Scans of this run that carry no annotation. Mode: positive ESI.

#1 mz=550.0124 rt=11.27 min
115.9598 22
117.9582 6
131.9724 6
133.9700 26
227.9273 5
245.9374 5
247.9285 5
337.1072 5
525.9915 9
526.9948 100
527.4972 17
527.9990 13
536.9974 6
537.5002 7

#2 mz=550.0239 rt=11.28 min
74.9332 9
113.9637 11
115.9586 28
116.9641 10
133.9706 29
247.9308 16
436.7488 8
525.9917 13
526.9921 100
527.4943 30
527.9893 15
528.4929 8
537.0003 19
537.5016 9

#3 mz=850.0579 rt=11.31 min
105.0341 7
324.2713 7
563.9823 7
655.9769 6
675.9811 20
676.0334 8
695.6960 6
741.7077 6
749.3974 7
767.3756 14
788.2087 7
793.1248 7
807.9991 100
809.0191 7

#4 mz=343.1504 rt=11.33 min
105.0333 40
132.9581 6
143.8550 6
163.0758 100
164.0812 14
284.0276 6
286.8670 7
295.8633 5
318.1895 6
318.8924 10
319.3449 6
322.9729 8
323.8977 6
336.8586 8

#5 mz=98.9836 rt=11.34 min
77.9984 6
82.9944 6
86.9783 6
87.0039 61
88.0068 14
88.0241 4
89.9640 3
90.0105 7
96.0101 63
96.1065 6
97.0083 9
98.9839 100

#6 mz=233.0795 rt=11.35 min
105.0346 13
131.9300 4
171.0048 5
188.9266 8
191.9313 7
193.9313 5
203.9576 4
209.0719 12
210.9352 7
211.9402 10
215.1684 5
227.9160 4
229.9527 4
233.0782 100

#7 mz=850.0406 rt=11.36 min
246.9163 9
500.8421 8
544.9647 9
588.4864 8
637.8344 10
656.0079 8
675.9841 12
693.0903 7
696.0010 7
741.7593 7
748.2214 7
807.9998 100
809.0025 9
809.9902 9

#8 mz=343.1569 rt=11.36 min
105.0327 52
149.0503 8
163.0497 7
163.0755 100
164.0760 9
236.8521 9
262.9006 10
272.8390 8
283.2503 8
287.8807 7
290.3439 7
299.8740 9
322.8474 7
330.3955 7

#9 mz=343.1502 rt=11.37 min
89.0601 7
105.0325 33
163.0743 100
164.0541 7
164.0778 23
165.0868 6
246.8350 7
255.9120 6
279.0003 6
300.8726 6
301.2114 7
306.8751 7
314.8753 6
337.8575 7

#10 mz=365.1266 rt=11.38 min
105.0287 48
118.9197 64
152.0942 50
211.0300 54
266.8696 52
287.3467 48
299.8646 48
318.8819 56
328.8598 76
345.8983 100
349.9985 54
352.8473 84
361.8173 54
362.8624 56

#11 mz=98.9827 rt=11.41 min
78.0003 10
86.8698 4
87.0040 58
88.9526 5
96.0086 57
97.0092 17
98.9837 100

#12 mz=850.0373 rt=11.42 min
216.9519 7
234.9680 7
275.9459 12
317.9372 7
337.9460 7
563.9595 9
564.9750 8
598.6680 7
675.9675 9
754.7642 9
761.5351 8
807.9968 100
808.9964 23
850.0448 38

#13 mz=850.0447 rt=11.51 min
182.9629 9
452.9345 6
462.8314 6
543.9653 5
570.1021 6
655.9783 9
661.3711 6
675.9771 17
695.9920 6
748.3160 6
807.8566 6
807.9972 100
809.0146 19
850.0344 23

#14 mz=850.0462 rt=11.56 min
149.0609 7
319.9380 7
320.9305 8
469.9997 8
543.9434 8
547.3179 7
562.0839 7
660.6456 7
675.9889 8
759.1762 8
807.8899 9
808.0010 100
809.0050 12
850.0491 27

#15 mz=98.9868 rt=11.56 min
87.0043 64
89.0024 7
90.9509 9
95.9925 6
96.0086 34
97.0112 9
98.9836 100

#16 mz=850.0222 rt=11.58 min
125.9897 9
245.9341 24
411.9359 9
431.9301 8
431.9620 8
440.0092 8
543.9583 10
563.9623 10
582.6912 9
662.1176 13
675.9830 20
808.0053 100
809.0126 20
810.0336 10

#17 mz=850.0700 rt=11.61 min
175.9893 12
181.9855 8
182.9660 8
237.9742 12
245.9367 15
269.9310 8
346.9738 8
441.9883 9
583.9846 8
621.6174 8
675.9675 9
762.7839 8
808.0042 100
809.0024 18

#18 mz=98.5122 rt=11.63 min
74.9553 9
77.9980 16
87.0050 74
88.0081 7
90.9499 6
91.9997 10
96.0090 100
97.0042 9

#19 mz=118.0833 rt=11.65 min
76.9317 8
85.9436 4
107.9504 5
112.9525 11
118.0850 100

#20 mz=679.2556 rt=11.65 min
105.0320 8
163.0762 8
337.1075 52
338.1102 13
339.1131 17
365.1366 100
366.1396 26
485.5742 8
522.0300 11
562.9918 9
571.4962 13
581.0239 12
614.7375 10
654.9341 10

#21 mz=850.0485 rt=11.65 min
289.9459 7
328.9682 14
359.9554 10
563.9673 7
641.4233 7
675.9753 11
677.9774 7
698.8052 7
790.9766 8
807.9344 12
808.0004 100
808.9701 8
809.0216 7
850.0594 15

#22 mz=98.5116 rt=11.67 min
78.0001 8
80.9720 7
86.0042 7
87.0046 100
88.0042 9
96.0085 78
96.0502 7
97.0094 20

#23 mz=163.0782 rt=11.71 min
77.0379 28
84.9603 29
105.0332 100
138.9840 34
139.9830 53
140.0294 29
143.9593 24
148.9570 29
152.0424 24

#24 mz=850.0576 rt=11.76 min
95.0583 6
193.0200 10
217.9567 6
378.4087 7
543.9598 14
570.0555 7
583.9693 12
624.6747 6
675.9775 15
764.6143 6
808.0069 100
809.0106 24
810.0034 9
850.0472 35

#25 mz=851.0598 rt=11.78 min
175.9904 7
182.9729 6
247.9310 14
319.9317 8
360.9527 6
570.7715 7
675.9810 10
676.0103 11
676.9788 9
693.9803 6
750.1482 7
780.6595 7
807.9984 100
809.0122 15

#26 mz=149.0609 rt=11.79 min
90.9060 3
95.0463 3
105.0043 3
105.0343 31
110.0837 3
130.0067 6
130.9628 3
131.0428 2
135.1046 8
140.0374 2
149.0593 100

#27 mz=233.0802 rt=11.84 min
95.0483 5
136.9287 4
152.0200 5
164.9680 4
170.0287 5
186.9343 6
188.9270 4
193.1326 5
197.0095 11
201.9024 6
210.8019 4
215.0156 5
220.1289 7
233.0780 100

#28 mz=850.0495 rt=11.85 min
165.9442 15
246.9367 11
299.9244 29
318.9323 9
319.9296 11
339.9514 9
348.9856 8
411.9397 17
563.9710 12
662.4033 8
675.9801 13
679.6114 8
807.9975 100
809.0046 18

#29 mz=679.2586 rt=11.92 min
164.0795 7
337.1010 51
338.1079 14
365.1383 100
366.1464 30
442.7832 7
460.2411 7
467.0128 9
487.7422 7
520.7046 10
532.9396 7
545.3356 9
566.6691 7
597.9559 9

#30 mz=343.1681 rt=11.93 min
105.0329 39
106.0332 7
123.0812 7
149.0529 6
162.8219 5
163.0361 16
163.0750 100
164.0780 16
186.0206 7
195.0083 7
221.1182 6
323.1366 6
338.0026 6
340.8903 6

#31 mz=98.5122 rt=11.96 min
77.9999 8
87.0053 46
88.0060 5
95.0113 5
96.0089 100

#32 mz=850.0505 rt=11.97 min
105.0250 6
129.0540 5
143.0541 6
244.9232 6
317.9360 6
449.9659 7
655.9893 8
698.2878 8
802.5255 6
802.7347 5
808.0039 100
808.9998 12
810.0101 7
850.0495 27

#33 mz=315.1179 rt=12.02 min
105.0344 10
149.0591 100
150.0611 10

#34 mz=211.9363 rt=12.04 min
105.0324 19
125.9855 7
130.0901 11
149.0144 9
149.0578 100
155.0795 13
162.0043 11
167.0221 7
170.9150 12
184.9274 5
185.0078 9
205.9328 7

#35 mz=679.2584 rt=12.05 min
185.0764 9
197.0122 7
246.9706 7
337.0466 8
337.1042 93
338.0240 7
362.9805 9
365.1338 100
366.1413 40
367.1396 12
427.8218 7
447.7808 7
479.8758 7
504.7379 7

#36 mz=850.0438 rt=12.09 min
175.9866 19
247.9286 13
259.8937 12
277.2086 13
320.9176 9
359.9489 15
563.9668 15
657.1235 11
675.9849 15
712.7365 10
728.9136 9
808.0007 100
808.9983 33
850.0493 42

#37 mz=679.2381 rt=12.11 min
162.9611 7
163.0742 5
268.7125 5
323.3074 6
337.0439 6
337.1078 52
338.1035 9
365.0866 16
365.1388 100
366.1397 34
444.7900 8
450.8015 6
465.7522 6
490.7411 5

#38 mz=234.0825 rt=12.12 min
77.0384 33
102.9720 33
149.1121 39
178.9894 65
188.9313 30
191.1071 52
201.9272 37
207.0510 30
208.9632 43
211.9462 37
217.1067 35
226.9235 39
234.0795 100

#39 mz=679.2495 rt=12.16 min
98.9851 5
119.0889 7
337.1014 58
338.1122 9
353.7970 8
365.1333 100
365.2081 4
366.1347 19
452.5444 4
518.4997 5
519.0716 5
532.9039 5
555.7618 5
601.4345 7

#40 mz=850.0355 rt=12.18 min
105.0338 7
170.9984 8
180.9717 8
245.9322 19
288.8920 10
338.1096 7
454.9281 6
460.9857 7
563.9346 11
655.9581 9
663.4228 8
807.9921 100
809.0067 39
810.0105 16

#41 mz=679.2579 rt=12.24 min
197.0064 5
336.1159 7
337.1038 58
338.0961 7
365.0904 6
365.1386 100
366.0655 5
366.1337 22
423.4792 6
512.4213 5
515.4238 6
531.8865 5
586.1301 5
601.6341 9

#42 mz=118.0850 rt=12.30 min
94.9452 4
118.0862 100

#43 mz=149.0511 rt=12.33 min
77.0374 7
87.0417 8
88.0140 7
105.0329 100
106.0346 6
131.0526 7
131.9990 6
135.1046 6
139.8765 6
140.9550 7

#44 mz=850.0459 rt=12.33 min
471.1874 7
523.9533 7
579.9791 10
675.9648 6
696.9768 6
738.1456 6
763.5449 6
807.4890 6
807.8882 10
807.9980 100
808.0696 8
809.0008 32
848.2023 6
850.0349 21

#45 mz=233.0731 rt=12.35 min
107.0881 100
113.0543 70
145.0589 55
166.9752 50
168.9447 50
170.9168 57
178.9957 64
191.0203 52
193.9303 55
197.0089 82
207.0540 50
212.9649 80
228.9889 80
230.9369 48

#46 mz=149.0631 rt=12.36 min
99.0047 14
105.0316 100
106.0388 11
121.0280 14
126.9679 14

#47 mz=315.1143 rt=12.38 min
105.0351 11
149.0589 100
150.0612 10

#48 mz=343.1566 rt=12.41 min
104.9642 8
105.0318 25
131.9291 5
143.0844 7
149.0617 14
163.0736 100
190.9601 6
213.1825 6
241.0393 7
246.0240 7
262.0164 11
271.9716 8
301.3633 6
341.2638 9

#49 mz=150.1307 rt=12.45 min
95.0465 12
105.0336 61
106.0381 13
132.0097 24
135.1044 22
140.9509 10
150.1268 100

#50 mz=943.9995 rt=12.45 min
139.0352 8
337.0966 8
338.1021 9
422.0844 7
555.8291 11
563.2155 7
700.6947 7
702.2473 12
766.9298 7
796.6500 12
816.6917 12
849.9736 8
942.2230 11
943.9921 100

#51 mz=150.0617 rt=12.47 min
81.0716 26
88.0006 21
89.0541 16
98.9992 25
105.0332 84
106.0368 20
122.0199 27
126.9680 19
131.0500 13
132.0054 21
145.0890 21
150.0619 100

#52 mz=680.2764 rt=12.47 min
105.0304 5
337.1010 41
353.0785 4
365.0938 9
365.1348 100
366.1376 13
415.2171 4
616.7717 5
640.0052 5

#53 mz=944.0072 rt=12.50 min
175.0293 11
337.0972 7
365.1335 9
384.0087 11
465.0136 6
508.4940 8
550.7836 7
662.0093 6
676.8242 7
769.8792 6
854.8805 6
921.9931 6
940.9925 9
943.9949 100

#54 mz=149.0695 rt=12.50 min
77.0432 7
105.0325 100
131.9993 12
135.1026 14

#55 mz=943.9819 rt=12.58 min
279.1573 8
404.8268 6
442.4905 10
471.5079 10
627.3315 12
748.3268 9
798.6590 6
810.9952 6
847.4716 6
872.0313 6
894.5766 6
921.9802 6
922.0438 6
943.9854 100

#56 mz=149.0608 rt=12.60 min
78.9986 3
95.0419 2
96.9630 2
98.9912 2
105.0328 28
114.0935 2
116.9605 2
126.9987 2
135.1030 2
144.9854 1
149.0598 100

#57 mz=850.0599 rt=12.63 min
204.9650 9
245.9338 19
318.9256 9
320.8191 7
359.9605 8
494.7726 7
513.2753 7
633.6104 7
675.9786 13
693.9379 7
808.0037 100
808.6369 9
808.9985 20
809.0856 8

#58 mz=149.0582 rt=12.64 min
105.0333 19
105.0508 5
121.0677 2
121.0956 4
122.0195 2
149.0602 100

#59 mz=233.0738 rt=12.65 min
95.0483 17
105.0326 100
115.9960 17
123.9690 19
144.9944 19
163.0099 17
190.9590 19
193.0917 32
197.0260 24
209.0605 19
211.9452 18
215.0231 53
218.0722 48
226.9600 18

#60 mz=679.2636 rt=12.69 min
112.9100 9
273.2335 8
337.1035 40
355.2916 6
365.1302 100
366.1374 28
367.1404 14
374.8054 7
388.8924 6
487.7215 7
491.9493 6
492.9048 5
537.1956 5
563.3526 5

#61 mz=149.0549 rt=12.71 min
77.0407 1
105.0326 13
106.0224 1
106.0396 1
120.0834 1
122.0198 1
130.9671 1
132.0041 2
133.9628 1
134.1063 2
135.1030 4
147.0466 1
149.0588 100

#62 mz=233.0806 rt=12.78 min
132.0686 7
160.9913 6
163.0049 4
163.0726 5
204.9421 4
209.0642 7
215.0470 4
226.9627 6
233.0796 100

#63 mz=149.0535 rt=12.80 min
77.0394 9
95.0757 12
105.0340 100
106.0386 7
117.0102 7
132.0041 11
134.0991 9
138.9746 11

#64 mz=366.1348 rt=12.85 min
105.0320 10
193.1909 13
202.9861 11
223.9065 10
225.0119 11
252.0161 21
318.8403 13
343.1496 15
362.8248 10
364.1558 8
364.2599 10
366.1376 100

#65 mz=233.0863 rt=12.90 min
95.0881 44
105.0365 41
133.9659 52
144.9569 54
155.9718 37
162.0137 43
178.9924 46
181.9191 44
193.9276 43
209.0326 56
209.0620 78
215.0222 100
223.8928 33

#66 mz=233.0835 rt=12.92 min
95.0549 32
98.9802 26
105.0319 100
145.0127 36
160.9938 48
179.0011 46
179.1041 22
188.1099 32
215.0247 36

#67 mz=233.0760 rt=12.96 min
105.0340 16
120.9650 3
124.0891 4
154.0835 5
178.9948 3
197.0142 6
197.8766 3
207.0557 5
215.0220 4
233.0780 100

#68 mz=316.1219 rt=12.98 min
105.0327 11
149.0591 100
150.0628 12

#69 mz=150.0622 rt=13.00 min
80.9936 31
84.9582 21
89.0528 16
105.0328 100
110.0083 24
132.0027 26
134.0976 69
135.1035 82
138.9538 32
150.0641 84

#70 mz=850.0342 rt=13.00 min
149.0621 9
182.9689 9
293.9737 9
323.2450 8
337.1025 7
368.9822 8
506.2274 9
675.9853 20
743.2228 7
807.9949 100
808.0943 8
808.1758 8
809.0009 20
837.7792 9

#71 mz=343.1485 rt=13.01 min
105.0331 36
120.9765 5
159.1164 6
163.0497 11
163.0750 100
164.0787 16
222.9902 6
230.9755 6
247.2359 5
300.8893 7
308.8907 5
319.0255 5
331.2166 9
341.2702 6

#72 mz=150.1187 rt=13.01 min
105.0329 100
107.0406 24
118.9457 11
126.8981 19

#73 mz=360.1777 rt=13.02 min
105.0177 7
105.0345 27
106.0735 8
163.0751 100
164.0829 14
202.8729 6
215.0211 10
223.0633 10
228.9099 10
293.8679 7
317.1158 5
337.2136 7
337.8313 6

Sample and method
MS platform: maXis
Study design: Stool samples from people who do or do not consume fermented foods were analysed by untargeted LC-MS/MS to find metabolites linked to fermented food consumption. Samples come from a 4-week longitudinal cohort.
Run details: run type: blank
Data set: Danone fermentation study
